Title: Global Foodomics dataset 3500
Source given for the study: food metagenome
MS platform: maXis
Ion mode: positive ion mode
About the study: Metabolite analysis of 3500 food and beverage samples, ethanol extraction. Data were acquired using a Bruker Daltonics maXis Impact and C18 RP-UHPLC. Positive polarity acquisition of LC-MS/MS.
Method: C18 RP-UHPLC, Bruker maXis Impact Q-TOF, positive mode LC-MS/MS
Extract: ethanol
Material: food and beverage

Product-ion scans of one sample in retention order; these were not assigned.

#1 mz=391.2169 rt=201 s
MZ;I
84.081;3240
86.095;4656
120.079;10000
129.101;9717
130.086;5181
147.111;5425
149.023;3887
165.070;3887
184.107;3442
219.140;4048
233.161;3562

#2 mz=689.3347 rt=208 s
MZ;I
72.081;986
84.043;455
148.057;865
173.128;1821
197.091;3071
201.123;4153
202.125;632
211.103;657
215.102;7788
229.118;2676
230.117;511
247.127;2135
268.164;2534
286.174;2559
287.176;445
296.159;6025
297.164;2515
298.167;632
314.170;10000
315.173;1331
330.164;2695
331.167;627
425.202;1750
443.213;6450
444.213;991
503.112;663
542.290;1385
622.018;526

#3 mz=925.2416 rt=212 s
MZ;I
599.139;398
603.073;502
617.144;761
907.250;408
925.243;10000

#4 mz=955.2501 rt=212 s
MZ;I
449.086;146
467.090;291
485.113;188
629.151;386
647.173;241
648.155;154
793.195;914
794.204;422
795.218;152
835.199;314
937.229;239
955.250;10000

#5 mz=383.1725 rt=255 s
MZ;I
111.080;482
123.039;864
123.076;587
155.111;427
167.075;582
181.051;565
191.035;454
195.097;427
209.079;909
210.083;521
211.063;10000
212.066;853
217.072;554
223.093;504
229.073;9878
230.079;770
237.107;432
245.048;670
247.083;5913
253.105;582

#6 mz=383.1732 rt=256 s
MZ;I
86.096;534
123.041;995
175.106;479
181.054;540
183.065;651
195.097;1425
209.081;1099
210.082;700
211.064;9492
217.075;663
227.062;577
229.073;10000
230.079;1075
233.103;467
245.045;725
247.084;4182
253.103;694
323.147;657
383.171;768

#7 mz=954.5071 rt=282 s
MZ;I
129.054;363
189.074;369
233.061;387
253.193;458
267.119;271
347.050;271
365.201;307
414.342;408
421.233;226
431.193;238
910.520;238
954.508;10000

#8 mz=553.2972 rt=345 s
MZ;I
97.063;428
104.105;514
108.091;457
121.062;471
123.042;1170
137.092;423
139.005;428
165.049;418
181.080;894
195.097;632
197.077;804
209.079;775
225.072;699
237.106;1113
249.110;418
253.103;609
267.121;837
295.118;1118
307.148;509
309.134;480
323.148;399
325.161;409
329.159;395
367.175;385
389.224;880
409.733;438
551.283;10000
553.298;5825

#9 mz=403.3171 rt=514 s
MZ;I
97.062;797
99.044;640
107.087;712
121.099;634
122.060;533
123.041;1913
137.055;723
139.073;695
157.084;583
163.074;853
165.088;460
171.137;640
181.084;892
185.079;802
195.100;505
197.077;1055
239.088;623
329.150;432
345.170;426
347.254;757
401.305;493
403.317;10000

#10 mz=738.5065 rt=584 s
MZ;I
120.965;3455
123.040;2156
137.055;1193
164.007;10000
181.083;1399
184.072;1682
193.084;1581
195.099;991
197.076;1573
209.078;1549
211.093;1127
237.108;1570
251.123;1318
253.103;974
267.118;1026
295.151;1584
351.172;1085
385.185;1124
413.180;939
575.503;5713
576.503;2683
597.485;7646
598.491;2764
599.499;2534
601.514;970
695.463;3708
696.466;1982
738.506;6289

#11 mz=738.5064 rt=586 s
MZ;I
120.965;3892
123.040;3149
137.057;1649
164.007;10000
184.073;2482
193.083;1006
197.079;1230
209.076;1744
223.093;1038
237.109;1189
251.127;899
253.104;1160
323.145;933
341.155;1577
353.155;889
385.183;1157
397.186;1031
409.222;892
439.223;990
575.504;4705
576.511;1902
597.485;5952
598.489;4014
599.505;1753
601.517;1769
695.463;4980
696.467;1464
738.505;5508

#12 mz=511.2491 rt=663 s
MZ;I
123.041;2539
123.079;2090
137.059;1345
177.087;1244
179.066;1541
179.103;1182
181.084;1880
193.082;1865
195.097;1432
197.077;1663
209.078;2317
221.115;1283
223.094;2000
226.216;1906
237.107;1895
251.125;1812
253.103;1356
253.265;1197
254.247;10000
255.251;1587
267.118;1649
271.270;1334
281.294;1917
282.279;9199
283.281;1659
299.306;1558
310.310;3167
509.260;1847
